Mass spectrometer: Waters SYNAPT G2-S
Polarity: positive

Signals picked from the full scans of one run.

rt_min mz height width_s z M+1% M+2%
0.37 287.101 1.2e2 6 - - -
0.37 131.962 1.1e2 8 - - -
0.37 248.962 8.0e1 8 - - -
0.37 226.926 7.7e1 10 - - -
0.39 170.098 2.7e2 12 - - -
0.39 280.096 2.2e2 10 - - -
0.39 226.899 1.8e2 18 - - -
0.39 114.066 1.6e2 10 - - -
0.39 224.899 1.5e2 10 - - -
0.39 307.862 1.4e2 10 - - -
0.39 191.944 1.2e2 7 - - -
0.39 222.960 1.1e2 4 - - -
0.39 144.102 9.9e1 15 - - -
0.41 116.951 3.0e2 10 - - -
0.41 368.889 1.0e2 9 - - -
0.41 392.814 8.5e1 6 - - -
0.43 138.965 4.1e2 7 - - -
0.43 141.984 2.0e2 7 - - -
0.43 132.003 1.2e2 9 - - -
0.43 248.969 1.0e2 11 - - -
0.44 114.972 2.6e2 15 - - -
0.44 192.948 2.1e2 8 - - -
0.44 209.939 1.9e2 11 - - -
0.44 267.951 1.4e2 8 - - -
0.44 194.006 1.1e2 6 - - -
0.44 121.008 8.6e1 9 - - -
0.46 145.032 2.7e2 9 - - -
0.46 213.924 8.9e1 7 - - -
0.46 177.967 8.6e1 10 - - -
0.48 121.019 2.1e2 22 - - -
0.48 149.012 1.8e2 8 - - -
0.48 207.110 1.2e2 8 - - -
0.49 131.004 6.9e2 5 - - -
0.49 218.928 1.9e2 5 - - -
0.49 109.970 1.2e2 9 - - -
0.51 229.142 2.2e2 10 - - -
0.51 195.088 2.2e2 4 - - -
0.51 199.182 1.9e2 11 - - -
0.51 139.963 1.9e2 8 - - -
0.51 183.113 1.1e2 7 - - -
0.53 141.959 2.3e3 4 - - -
0.53 160.965 4.8e2 4 - - -
0.53 114.960 3.7e2 4 - - -
0.57 110.072 5.2e2 9 - - -
0.59 175.119 2.4e3 6 - - -
0.61 185.960 2.6e3 6 - - -
0.61 207.014 2.6e3 3 - - -
0.63 142.948 2.9e3 5 - - -
0.63 471.059 2.1e3 3 - - -
0.63 298.053 1.9e3 3 - - -
0.63 219.047 1.4e3 7 - - -
0.63 493.041 1.2e3 3 - - -
0.63 241.028 8.5e2 3 - - -
0.63 147.077 8.3e2 3 - - -
0.63 200.044 8.1e2 17 - - -
0.63 148.004 6.9e2 3 - - -
0.63 323.011 4.7e2 4 - - -
0.63 434.885 1.7e2 9 - - -
0.64 365.104 1.4e3 5 - - -
0.64 230.096 1.1e3 3 - - -
0.64 218.990 5.9e2 4 - - -
0.64 196.878 2.9e2 5 - - -
0.66 180.904 2.2e3 6 - - -
0.66 186.106 1.2e3 4 - - -
0.66 238.863 4.3e2 4 - - -
0.66 104.993 3.3e2 5 - - -
0.68 225.035 3.9e2 4 - - -
0.68 205.003 3.1e2 8 - - -
0.69 141.041 2.7e3 3 - - -
0.69 152.009 1.7e3 4 - - -
0.71 236.999 3.1e3 6 - - -
0.71 258.980 1.5e3 5 - - -
0.71 132.987 1.2e3 4 - - -
0.71 279.038 6.7e2 9 - - -
0.73 231.043 3.2e3 5 - - -
0.73 556.137 3.1e3 4 - - -
0.73 233.059 2.2e3 3 - - -
0.73 308.583 2.2e3 3 - - -
0.73 243.044 1.9e3 3 - - -
0.73 299.568 1.7e3 5 - - -
0.73 153.066 1.6e3 5 - - -
0.73 539.129 1.5e3 3 - - -
0.73 267.134 1.4e3 3 - - -
0.73 257.077 1.3e3 6 - - -
0.73 136.040 1.2e3 4 - - -
0.73 290.057 1.2e3 3 - - -
0.73 177.033 1.1e3 3 - - -
0.73 755.088 1.0e3 3 - - -
0.73 578.123 9.6e2 5 - - -
0.73 173.079 9.5e2 4 - - -
0.73 319.061 9.4e2 3 - - -
0.73 224.053 8.3e2 4 - - -
0.73 146.053 7.8e2 3 - - -
0.73 381.089 7.8e2 3 - - -
0.73 334.044 5.8e2 4 - - -
0.73 382.019 4.4e2 4 - - -
0.73 162.998 4.1e2 6 - - -
0.73 116.071 3.9e2 7 - - -
0.73 146.027 3.9e2 4 - - -
0.73 102.056 3.8e2 8 - - -
0.73 270.059 3.2e2 6 - - -
0.73 156.078 2.6e2 6 - - -
0.73 339.089 2.1e2 4 - - -
0.75 337.044 8.6e2 3 - - -
0.75 411.045 8.5e2 4 - - -
0.75 184.981 6.8e2 4 - - -
0.75 229.157 6.3e2 6 - - -
0.75 191.037 3.6e2 10 - - -
0.75 332.096 2.9e2 13 - - -
0.75 161.028 1.8e2 12 - - -
0.76 164.921 5.8e2 11 - - -
0.76 265.024 5.3e2 6 - - -
0.76 118.066 5.0e2 4 - - -
0.76 142.939 4.1e2 7 - - -
0.76 135.004 3.0e2 14 - - -
0.76 110.010 2.1e2 13 - - -
0.78 158.997 3.9e2 17 - - -
0.78 131.931 3.1e2 8 - - -
0.78 220.969 1.6e2 14 - - -
0.78 175.029 1.5e2 4 - - -
0.80 298.572 8.4e2 6 - - -
0.80 233.982 8.0e2 6 - - -
0.80 193.930 3.4e2 12 - - -
0.80 160.134 3.2e2 8 - - -
0.81 133.008 5.1e2 7 - - -
0.81 115.965 2.7e2 6 - - -
0.81 158.119 2.6e2 9 - - -
0.81 169.009 2.5e2 9 - - -
0.81 128.023 1.9e2 15 - - -
0.81 231.045 1.8e2 7 - - -
0.84 128.987 1.2e3 7 - - -
0.84 316.989 9.7e2 12 - - -
0.84 136.931 9.0e2 12 - - -
0.84 226.954 8.1e2 6 - - -
0.84 316.983 7.3e2 9 - - -
0.84 205.029 6.9e2 10 - - -
0.84 174.992 6.9e2 9 - - -
0.84 219.018 6.8e2 6 - - -
0.84 187.019 5.9e2 9 - - -
0.84 114.997 5.3e2 7 - - -
0.84 215.972 5.3e2 12 - - -
0.84 100.991 5.2e2 5 - - -
0.84 635.145 4.9e2 6 - - -
0.84 142.992 4.1e2 9 - - -
0.84 170.096 4.0e2 17 - - -
0.84 308.094 3.5e2 8 - - -
0.84 201.006 3.1e2 11 - - -
0.84 413.266 3.0e2 9 - - -
0.84 130.967 2.8e2 5 - - -
0.84 175.019 2.7e2 7 - - -
0.84 270.968 2.3e2 6 - - -
0.84 113.940 2.2e2 8 - - -
0.84 179.990 1.6e2 12 - - -
0.84 133.928 1.5e2 12 - - -
0.84 181.933 1.2e2 12 - - -
0.86 110.975 6.9e2 12 - - -
0.86 157.008 2.9e2 7 - - -
0.86 274.092 2.6e2 38 - - -
0.86 145.007 1.9e2 13 - - -
0.86 154.967 1.7e2 11 - - -
0.86 156.078 1.4e2 8 - - -
0.86 245.081 1.3e2 26 - - -
0.88 177.949 3.4e2 18 - - -
0.88 131.951 2.3e2 18 - - -
0.88 172.975 1.7e2 14 - - -
0.88 158.963 1.5e2 26 - - -
0.88 130.992 1.5e2 8 - - -
0.88 114.968 1.3e2 7 - - -
0.89 136.076 8.9e2 4 - - -
0.89 165.055 5.7e2 6 - - -
0.89 119.050 5.5e2 5 - - -
0.89 131.003 4.2e2 13 - - -
0.89 180.985 2.0e2 10 - - -
0.89 121.019 1.3e2 4 - - -
0.91 208.980 1.5e2 4 - - -
0.93 102.014 5.4e2 7 - - -
0.93 237.221 1.6e2 10 - - -
0.93 124.957 1.4e2 17 - - -
0.93 308.080 1.4e2 6 - - -
0.93 168.948 1.3e2 7 - - -
0.93 148.039 1.1e2 17 - - -
0.93 126.092 1.0e2 8 - - -
0.95 196.953 1.4e2 7 - - -
0.95 141.983 1.1e2 6 - - -
0.96 156.981 1.6e3 5 - - -
0.96 248.149 1.1e3 4 - - -
0.96 138.971 4.6e2 5 - - -
0.96 238.981 2.3e2 15 - - -
0.96 199.002 2.1e2 4 - - -
0.96 224.899 1.5e2 10 - - -
0.98 308.088 1.7e2 6 - - -
0.98 157.964 1.5e2 9 - - -
0.98 131.962 8.3e1 7 - - -
1.00 113.964 1.1e3 64 - - -
1.00 104.010 3.2e2 12 - - -
1.00 137.965 1.7e2 16 - - -
1.00 185.130 1.5e2 6 - - -
1.00 179.917 1.4e2 5 - - -
1.00 203.973 1.3e2 9 - - -
1.00 144.982 1.1e2 10 - - -
1.01 194.118 2.6e2 34 - - -
1.01 209.190 1.4e2 11 - - -
1.03 231.102 3.2e2 13 - - -
1.05 136.922 4.3e2 37 - - -
1.05 149.015 4.0e2 8 - - -
1.05 172.978 2.5e2 9 - - -
1.05 156.978 2.0e2 9 - - -
1.05 326.056 7.0e1 6 - - -
1.07 137.988 4.8e2 20 - - -
1.07 218.110 2.3e2 8 - - -
1.07 152.981 2.0e2 10 - - -
1.07 110.009 1.9e2 14 - - -
1.07 240.967 1.8e2 7 - - -
1.07 102.998 1.2e2 10 - - -
1.07 141.003 1.1e2 13 - - -
1.07 136.040 9.8e1 12 - - -
1.08 116.951 3.0e2 9 - - -
1.08 124.991 2.1e2 11 - - -
1.08 175.018 1.6e2 7 - - -
1.08 172.132 1.3e2 9 - - -
1.08 264.934 1.2e2 20 - - -
1.08 175.976 1.1e2 8 - - -
1.08 113.940 1.1e2 12 - - -
1.11 117.935 2.1e2 15 - - -
1.11 220.117 1.8e2 15 - - -
1.11 184.970 1.7e2 11 - - -
1.13 217.105 1.9e3 13 - - -
1.13 115.967 2.2e2 25 - - -
1.13 142.968 1.8e2 9 - - -
1.13 101.965 6.9e1 9 - - -
1.15 154.051 1.4e2 12 - - -
1.15 315.054 8.5e1 6 - - -
1.16 110.060 2.1e2 33 - - -
1.16 301.073 1.4e2 14 - - -
1.16 211.106 1.4e2 12 - - -
1.16 170.074 1.3e2 10 - - -
1.16 126.988 1.2e2 9 - - -
1.16 275.888 9.3e1 10 - - -
1.16 130.969 8.7e1 8 - - -
1.18 137.964 1.9e2 8 - - -
1.18 153.911 1.1e2 8 - - -
1.18 103.956 8.0e1 8 - - -
1.20 160.076 3.2e3 5 1 11 -
1.20 153.040 5.7e2 5 - - -
1.20 159.957 4.9e2 26 - - -
1.20 193.930 2.0e2 8 - - -
1.20 332.094 1.7e2 13 - - -
1.20 144.102 1.5e2 11 - - -
1.20 233.904 1.2e2 10 - - -
1.20 193.097 1.1e2 10 - - -
1.21 159.066 1.7e2 5 - - -
1.21 237.220 1.5e2 11 - - -
1.21 216.055 1.3e2 7 - - -
1.21 125.108 8.3e1 12 - - -
1.23 230.889 1.9e2 8 - - -
1.23 144.035 1.5e2 15 - - -
1.23 136.077 9.2e1 6 - - -
1.25 105.005 1.1e2 14 - - -
1.27 180.985 2.6e2 11 - - -
1.27 140.960 1.7e2 6 - - -
1.27 192.945 1.6e2 18 - - -
1.28 218.139 8.2e2 5 - - -
1.28 198.986 1.4e2 14 - - -
1.28 126.078 1.3e2 15 - - -
1.28 139.963 9.6e1 10 - - -
1.30 103.008 4.1e2 14 - - -
1.30 181.981 1.8e2 13 - - -
1.30 111.969 1.7e2 18 - - -
1.30 116.029 1.4e2 19 - - -
1.30 166.087 1.2e2 9 - - -
1.32 126.091 1.7e2 8 - - -
1.32 237.223 1.4e2 6 - - -
1.32 187.126 1.0e2 13 - - -
1.33 121.020 2.7e2 7 - - -
1.33 173.983 1.4e2 7 - - -
1.35 332.094 3.2e2 9 - - -
1.35 245.078 2.8e2 17 - - -
1.35 199.179 2.1e2 9 - - -
1.35 170.991 1.1e2 8 - - -
1.35 141.002 1.0e2 11 - - -
1.35 101.986 8.0e1 7 - - -
1.38 292.104 1.9e2 11 - - -
1.38 301.075 1.4e2 12 - - -
1.38 247.894 1.4e2 12 - - -
1.38 145.930 1.1e2 17 - - -
1.38 205.002 6.4e1 11 - - -
1.40 232.154 4.1e2 9 - - -
1.40 214.918 3.1e2 12 - - -
1.40 280.097 3.0e2 9 - - -
1.40 190.943 1.1e2 11 - - -
1.40 250.956 1.0e2 10 - - -
1.41 207.986 4.3e2 17 - - -
1.41 208.980 2.3e2 28 - - -
1.41 209.191 2.0e2 11 - - -
1.41 237.934 2.0e2 15 - - -
1.43 223.906 2.6e2 18 - - -
1.43 209.942 1.7e2 3 - - -
1.43 114.959 1.7e2 25 - - -
1.43 153.072 1.6e2 11 - - -
1.43 183.113 1.4e2 17 - - -
1.43 201.887 9.5e1 10 - - -
1.45 149.024 4.1e2 10 - - -
1.45 226.926 1.5e2 33 - - -
1.45 191.940 1.1e2 8 - - -
1.45 103.056 9.5e1 8 - - -
1.45 138.988 9.5e1 9 - - -
1.45 177.127 7.1e1 9 - - -
1.47 307.084 2.4e2 6 - - -
1.47 193.930 2.3e2 15 - - -
1.47 203.054 2.1e2 7 - - -
1.47 167.918 1.7e2 8 - - -
1.47 158.961 1.4e2 16 - - -
1.47 143.038 1.3e2 10 - - -
1.47 224.898 8.8e1 6 - - -
1.48 173.079 4.3e2 8 - - -
1.48 137.965 2.6e2 13 - - -
1.48 265.023 1.6e2 11 - - -
1.48 182.079 1.4e2 9 - - -
1.48 275.886 1.0e2 6 - - -
1.50 195.089 2.2e2 7 - - -
1.50 101.941 2.1e2 15 - - -
1.50 138.972 1.4e2 14 - - -
1.50 123.056 1.2e2 21 - - -
1.50 196.953 1.1e2 12 - - -
1.50 143.959 8.4e1 16 - - -
1.50 152.061 8.2e1 7 - - -
1.52 145.031 2.6e2 41 - - -
1.52 130.966 2.2e2 6 - - -
1.52 230.956 1.6e2 32 - - -
1.52 124.956 1.4e2 31 - - -
1.52 223.205 1.0e2 20 - - -
1.52 144.981 1.0e2 10 - - -
1.52 129.015 9.4e1 10 - - -
1.52 184.884 8.6e1 8 - - -
1.53 161.097 1.6e2 18 - - -
1.53 174.991 1.3e2 9 - - -
1.53 112.956 1.3e2 29 - - -
1.55 186.100 2.0e2 24 - - -
1.55 282.222 1.4e2 6 - - -
1.55 192.949 1.2e2 22 - - -
1.55 167.084 8.6e1 8 - - -
1.55 198.995 7.5e1 8 - - -
1.57 181.932 1.8e2 22 - - -
1.57 184.028 1.2e2 17 - - -
1.57 113.987 8.0e1 9 - - -
1.59 126.972 5.2e2 22 - - -
1.59 100.932 2.6e2 13 - - -
1.59 182.962 1.9e2 13 - - -
1.59 177.947 1.6e2 14 - - -
1.59 235.168 1.4e2 22 - - -
1.59 292.100 1.2e2 8 - - -
1.59 158.964 9.4e1 7 - - -
1.60 115.968 1.7e2 10 - - -
1.60 155.005 1.3e2 10 - - -
1.62 274.091 3.7e2 6 - - -
1.62 180.974 2.9e2 6 - - -
1.62 194.116 2.4e2 6 - - -
1.62 418.193 2.1e2 7 - - -
1.62 170.073 1.9e2 10 - - -
1.62 248.957 1.3e2 8 - - -
1.62 172.134 1.2e2 24 - - -
1.62 177.967 1.1e2 14 - - -
1.65 268.910 2.5e2 25 - - -
1.65 218.929 2.5e2 13 - - -
1.65 152.980 2.0e2 16 - - -
1.65 190.935 1.5e2 22 - - -
1.65 144.103 1.3e2 31 - - -
1.65 198.984 1.1e2 13 - - -
1.65 222.960 8.5e1 9 - - -
1.65 275.566 7.9e1 7 - - -
1.67 170.096 3.0e2 27 - - -
1.67 154.976 1.1e2 10 - - -
1.68 138.964 3.7e2 14 - - -
1.68 182.082 2.1e2 7 - - -
1.68 315.054 1.2e2 8 - - -
1.68 102.997 1.2e2 13 - - -
1.68 204.124 1.0e2 6 - - -
1.68 128.986 6.8e1 5 - - -
1.70 307.860 1.4e2 12 - - -
1.70 101.965 8.8e1 11 - - -
1.72 136.923 2.4e2 8 - - -
1.72 208.985 1.7e2 6 - - -
1.72 161.026 1.1e2 7 - - -
1.72 139.963 1.1e2 15 - - -
1.72 264.931 1.0e2 8 - - -
1.73 232.154 1.2e3 13 1 13 -
1.73 223.907 2.7e2 5 - - -
1.73 158.961 1.5e2 10 - - -
1.73 190.943 1.4e2 7 - - -
1.73 177.055 1.1e2 8 - - -
1.73 197.907 6.8e1 7 - - -
1.75 247.129 2.9e2 7 - - -
1.75 179.917 1.9e2 8 - - -
1.75 236.939 1.8e2 15 - - -
1.77 280.098 3.3e2 7 - - -
1.77 118.086 1.7e2 5 - - -
1.77 209.191 1.5e2 11 - - -
1.77 152.978 1.3e2 6 - - -
1.77 132.004 1.3e2 26 - - -
1.77 223.206 1.2e2 8 - - -
